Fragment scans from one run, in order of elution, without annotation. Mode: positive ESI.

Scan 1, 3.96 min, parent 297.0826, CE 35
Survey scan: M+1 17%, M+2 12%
283.0307	999
281.0513	543
266.9994	829
265.0202	112
229.0018	51
227.0225	62
225.0432	267
223.0275	35
91.0573	283
73.0468	282

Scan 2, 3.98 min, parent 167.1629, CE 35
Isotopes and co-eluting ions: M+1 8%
167.1632	999
151.0244	20
150.1367	35
149.1527	41
126.1365	93
121.1576	480
109.1099	61
81.1148	21
65.0867	42
61.0918	41

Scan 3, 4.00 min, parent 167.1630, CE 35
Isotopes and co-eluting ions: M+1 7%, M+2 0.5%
151.1400	100
150.1561	98
139.9822	118
127.1399	175
126.1365	95
122.1609	999
121.1577	221
116.9661	300
110.1132	125
80.9449	140

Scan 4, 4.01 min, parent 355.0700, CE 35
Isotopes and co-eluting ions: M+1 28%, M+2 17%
286.0103	999
285.0099	407
269.9787	290
268.9786	146
92.0605	98
92.0568	156
91.0572	787
74.0500	97
74.0462	144
73.0467	759

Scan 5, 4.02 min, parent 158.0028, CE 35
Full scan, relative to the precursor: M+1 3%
158.0030	37
125.0026	673
112.0756	35
111.9684	31
106.9920	891
97.0076	999
78.9970	626
70.0650	25
63.0021	36
60.9864	106

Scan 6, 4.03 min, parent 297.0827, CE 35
283.0309	819
281.0515	999
266.9995	810
265.0202	196
229.0020	58
227.0226	61
225.0433	230
223.0281	37
91.0573	235
73.0467	312

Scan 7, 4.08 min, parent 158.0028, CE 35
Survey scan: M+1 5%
158.0027	32
125.0025	699
112.0756	36
106.9919	856
97.0075	999
78.9969	548
63.0020	39
60.9864	88

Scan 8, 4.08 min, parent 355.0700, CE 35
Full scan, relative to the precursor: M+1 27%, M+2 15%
286.0101	999
285.0100	367
269.9787	272
268.9786	107
92.0608	82
92.0570	146
91.0574	820
74.0503	77
74.0464	130
73.0469	712

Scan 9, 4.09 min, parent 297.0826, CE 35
283.0311	866
281.0517	999
266.9996	840
265.0201	248
227.0229	47
225.0434	249
219.2692	35
91.0573	271
73.0467	278
61.9219	28

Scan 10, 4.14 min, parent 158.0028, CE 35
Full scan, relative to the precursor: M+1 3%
158.0029	20
125.0025	639
112.0756	30
106.9919	675
97.0075	999
78.9969	408
60.9864	53

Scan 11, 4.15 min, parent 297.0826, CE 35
283.0308	815
281.0514	999
266.9993	988
265.0197	216
229.0017	60
225.0430	252
209.0121	71
154.8920	59
91.0572	271
73.0467	386

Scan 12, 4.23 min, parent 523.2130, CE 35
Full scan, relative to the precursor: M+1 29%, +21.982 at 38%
523.2137	752
375.1413	999
357.1311	296
339.1200	402
321.1096	272
313.1412	123
311.1258	116
227.0693	160
209.0585	409
121.0841	286

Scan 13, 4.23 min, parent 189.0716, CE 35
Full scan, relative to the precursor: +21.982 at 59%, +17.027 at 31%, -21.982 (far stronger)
116.0705	999
91.0540	444
87.0441	628
82.9922	315
72.0443	966

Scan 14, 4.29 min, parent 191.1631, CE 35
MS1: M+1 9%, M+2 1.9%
191.1632	999
167.9772	37
139.9821	36
116.9660	54
105.9628	25
104.0575	16
84.0665	571
83.0602	178
80.9448	23
65.0867	31

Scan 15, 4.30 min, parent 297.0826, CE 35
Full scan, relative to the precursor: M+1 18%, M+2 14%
283.0309	855
281.0513	999
266.9992	801
265.0200	205
256.2641	71
227.0228	56
225.0430	277
135.9041	58
91.0572	291
73.0467	384

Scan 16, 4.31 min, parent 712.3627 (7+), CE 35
831.4098	112
830.9109	134
813.5858	145
813.4177	165
813.2515	196
813.0845	144
712.3655	999
709.9368	116
709.7946	100
664.5482	105

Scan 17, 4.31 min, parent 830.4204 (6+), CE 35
936.4785	92
935.9785	73
830.4290	999
828.2558	75
827.9267	98
827.7615	76
823.4317	83
777.9009	92
240.1350	105
226.1194	169

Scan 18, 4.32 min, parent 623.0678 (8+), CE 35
697.6432	240
697.5002	944
697.3571	904
697.2143	989
697.0709	999
658.9471	207
621.3177	684
621.1929	329
621.0676	465
620.9422	542

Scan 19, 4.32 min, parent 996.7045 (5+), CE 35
1036.8677	16
996.7145	999
993.5096	29
993.3126	17
993.1125	20
975.7034	15
975.5079	16
244.1304	22
240.1355	20
226.1197	38

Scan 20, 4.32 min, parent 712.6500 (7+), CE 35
831.4097	216
830.9114	251
813.5853	306
813.4172	299
813.2509	322
813.0842	237
712.6511	999
709.9358	170
709.7939	207
664.5475	203

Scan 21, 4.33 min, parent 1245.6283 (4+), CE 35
1661.8234	20
1660.8145	14
1245.6396	999
1241.8861	18
1241.6340	18
1241.1376	22
1106.9124	16
1106.5771	19
244.1301	18
226.1195	27

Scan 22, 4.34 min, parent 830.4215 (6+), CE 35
935.9786	63
830.4265	999
828.0891	74
827.9227	62
823.4267	60
778.3937	57
777.8983	58
240.1349	65
226.1190	93
178.2814	98

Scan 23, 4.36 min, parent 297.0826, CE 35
283.0308	696
281.0514	999
279.2315	49
266.9993	737
265.0200	189
229.0013	52
225.0431	219
213.2196	49
91.0572	209
73.0467	257

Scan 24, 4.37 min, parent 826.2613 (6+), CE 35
985.5317	38
985.2831	37
888.9661	37
888.4644	61
887.9639	73
826.2631	999
823.9284	46
226.1191	35
178.2906	41
178.2802	55

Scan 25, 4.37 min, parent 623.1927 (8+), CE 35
697.6450	182
697.5024	378
697.3599	999
697.2168	515
697.0726	277
693.2184	180
623.1956	175
621.1940	558
621.0696	372
620.9435	302

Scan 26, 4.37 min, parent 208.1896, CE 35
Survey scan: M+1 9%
184.9696	329
174.9851	170
156.9745	145
143.9970	61
125.9863	69
121.0842	151
102.9703	92
84.9596	549
71.0603	999
56.9646	41

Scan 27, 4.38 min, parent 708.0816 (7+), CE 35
902.3576	247
888.9667	182
888.4652	359
887.9642	364
810.8440	190
788.4264	295
788.2257	312
708.0837	999
706.0822	153
178.2849	244

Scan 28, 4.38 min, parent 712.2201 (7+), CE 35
831.4064	130
830.9086	164
813.7509	116
813.4149	149
813.2481	84
813.0796	159
712.2205	999
709.5037	89
664.5450	194
659.1472	100

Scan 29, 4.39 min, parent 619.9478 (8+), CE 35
788.6270	163
706.8817	224
692.5051	999
692.3618	598
692.2184	599
692.0749	670
691.9315	264
676.3708	202
675.8696	174
619.9481	740

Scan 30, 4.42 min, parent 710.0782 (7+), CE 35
831.4083	124
830.9073	124
810.9187	142
810.7520	163
810.5845	185
810.4179	156
710.0796	999
707.6543	109
707.5110	110
707.3682	124

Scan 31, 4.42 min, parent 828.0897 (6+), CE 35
936.4768	22
831.4056	35
830.9036	35
828.0954	999
826.4382	22
825.2607	24
774.1491	22
773.8975	27
240.1349	23
226.1192	38

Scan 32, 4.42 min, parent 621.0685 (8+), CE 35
695.3589	594
695.2159	511
695.0727	743
694.9299	999
694.7869	534
655.7485	215
619.4442	256
619.3181	265
619.1935	394
619.0685	509

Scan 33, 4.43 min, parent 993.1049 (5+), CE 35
1148.5935	128
993.1130	999
990.5093	110
990.3052	105
989.9073	144
544.2090	98
244.1297	127
240.1348	117
226.1191	300
213.0873	154

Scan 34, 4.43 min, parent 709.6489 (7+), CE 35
831.4077	458
830.9058	478
810.9174	423
810.7504	679
810.5832	710
810.4159	494
709.6518	999
707.5070	555
707.3636	413
661.3472	498

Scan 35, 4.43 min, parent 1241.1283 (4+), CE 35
1660.8173	83
1531.7988	82
1531.4631	152
1531.1294	173
1530.7943	127
1241.1427	999
1237.6379	89
244.1297	87
226.1191	174
213.0873	78

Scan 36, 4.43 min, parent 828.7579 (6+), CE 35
993.5054	79
831.4095	129
830.9058	87
828.7584	999
825.2490	82
774.1490	82
745.6382	83
226.1187	155
213.0869	80
178.2853	212

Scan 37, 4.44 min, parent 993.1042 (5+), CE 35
1148.5973	59
993.1125	999
990.3066	75
990.1089	69
989.9100	69
244.1300	64
240.1349	61
226.1193	128
213.0875	91
178.2874	95

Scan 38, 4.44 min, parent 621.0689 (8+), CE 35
695.3607	255
695.2176	541
695.0743	347
694.9311	999
694.7878	584
694.6448	312
690.9328	212
655.7498	231
619.0696	651
618.9442	305

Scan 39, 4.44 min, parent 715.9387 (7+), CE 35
831.4077	84
830.9061	119
817.7543	118
817.5870	96
817.4204	143
817.2530	144
715.9395	999
713.5087	90
713.2231	120
669.5525	79

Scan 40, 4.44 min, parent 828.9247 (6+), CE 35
831.4050	246
828.9250	999
825.5907	157
810.7514	176
774.3985	174
774.1486	151
240.1346	212
226.1186	239
213.0871	149
178.2809	289

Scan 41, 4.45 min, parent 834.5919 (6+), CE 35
834.5930	999
832.4232	83
832.2582	135
832.0928	84
831.9213	182
831.7587	82
830.9070	104
784.1543	94
240.1347	79
226.1189	117

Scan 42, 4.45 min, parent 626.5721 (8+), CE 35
701.2197	541
701.0761	509
700.9328	624
700.7897	999
700.6462	350
624.5724	296
624.4463	233
624.3211	389
624.1964	436
178.2857	277

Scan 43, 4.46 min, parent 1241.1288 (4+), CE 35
1660.8068	51
1531.1199	100
1530.7877	92
1241.1333	999
1237.1285	48
344.1285	45
244.1298	49
226.1192	110
213.0874	46
178.2847	49

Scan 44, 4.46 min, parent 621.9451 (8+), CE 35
695.3588	255
695.2148	385
695.0726	687
694.9295	999
694.7859	474
656.1483	181
655.9478	263
619.1931	497
619.0687	432
178.2892	187

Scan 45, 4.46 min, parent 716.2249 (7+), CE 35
831.4069	167
830.9058	165
817.7534	243
817.5865	343
817.4194	248
817.2507	136
716.2247	999
713.3649	136
669.9532	130
664.1515	147

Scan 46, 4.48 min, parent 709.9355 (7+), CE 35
831.4088	103
830.9075	107
810.9185	98
810.7516	186
810.5843	147
810.4169	96
709.9371	999
707.3636	117
661.5487	89
661.3475	102

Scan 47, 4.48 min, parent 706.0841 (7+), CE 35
888.9702	43
888.4686	75
887.9670	69
886.3659	83
788.6299	56
788.4290	73
788.2291	68
774.4230	45
706.0901	999
569.2593	48

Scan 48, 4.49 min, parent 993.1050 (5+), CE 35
1148.8433	85
1148.5916	88
993.1116	999
990.5141	86
990.3030	88
990.1068	104
244.1296	103
240.1346	102
226.1190	189
213.0872	118

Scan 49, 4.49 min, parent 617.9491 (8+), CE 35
707.0499	147
706.8833	134
690.2227	221
690.0792	281
689.9359	247
689.7923	238
657.1915	119
657.0244	139
617.9506	999
569.2585	170

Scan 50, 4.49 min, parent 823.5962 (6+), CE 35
985.2825	39
985.0333	43
967.2747	29
888.4683	51
887.9656	57
886.3652	48
823.5994	999
244.1297	28
226.1190	39
178.2829	31

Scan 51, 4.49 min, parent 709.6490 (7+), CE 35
810.9180	702
810.7509	743
810.5839	999
810.4167	671
707.6492	849
707.5068	928
661.5473	801
661.3470	610
655.9490	741
178.2866	856

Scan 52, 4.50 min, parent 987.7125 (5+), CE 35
1146.6068	73
1146.3551	107
1146.1041	163
1145.8541	185
1145.6040	167
987.7202	999
984.9155	78
984.7168	72
244.1296	110
226.1190	176

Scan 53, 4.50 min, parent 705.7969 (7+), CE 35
888.4659	219
887.9645	251
886.3630	263
788.6277	221
788.4268	244
788.2260	197
774.2192	137
705.8002	999
569.2575	149
178.2856	146

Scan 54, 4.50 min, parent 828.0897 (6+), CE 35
935.9767	34
831.4117	32
830.9050	28
828.0902	999
825.4181	29
825.2562	28
774.3995	32
773.8983	35
226.1187	44
178.2855	70

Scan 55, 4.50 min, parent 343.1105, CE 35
343.1104	360
325.1000	32
227.0537	161
209.0429	999
191.0324	581
173.0217	119
164.0497	123
146.0392	260

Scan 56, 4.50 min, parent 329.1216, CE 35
329.1223	305
311.1118	59
284.1287	679
266.1182	999
248.1074	111
239.1355	477
221.1248	160
213.0646	62
195.0541	117
98.9841	268

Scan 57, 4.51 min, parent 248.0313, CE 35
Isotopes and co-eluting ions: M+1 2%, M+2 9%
248.0314	323
225.0154	527
203.0379	680
180.0220	999
178.0064	454
162.0113	907
159.9957	804
144.0008	428
90.9475	180
72.9370	273

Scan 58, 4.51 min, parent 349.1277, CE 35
331.1176	59
329.1218	618
311.1110	89
293.1005	106
284.1285	291
266.1179	506
239.1353	116
215.0602	470
197.0493	999
170.0669	214

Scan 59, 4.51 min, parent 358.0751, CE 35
358.0749	273
313.0818	999
295.0714	416
282.0678	274
248.0623	632
230.0518	244
224.0075	327
217.0164	262
179.0143	560
161.0035	829

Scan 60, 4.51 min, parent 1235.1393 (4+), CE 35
1775.9039	21
1528.1172	53
1527.7833	63
1527.4482	69
1527.1134	39
1235.1318	999
1231.1270	23
1230.6277	19
244.1286	26
226.1181	47

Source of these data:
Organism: Homo sapiens
Acquired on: Thermo Orbitrap Fusion Lumos Tribrid
Material: pre-infusion CD19 CAR-T cells
Method: reversed-phase positive mode
Clinical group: leukemia
This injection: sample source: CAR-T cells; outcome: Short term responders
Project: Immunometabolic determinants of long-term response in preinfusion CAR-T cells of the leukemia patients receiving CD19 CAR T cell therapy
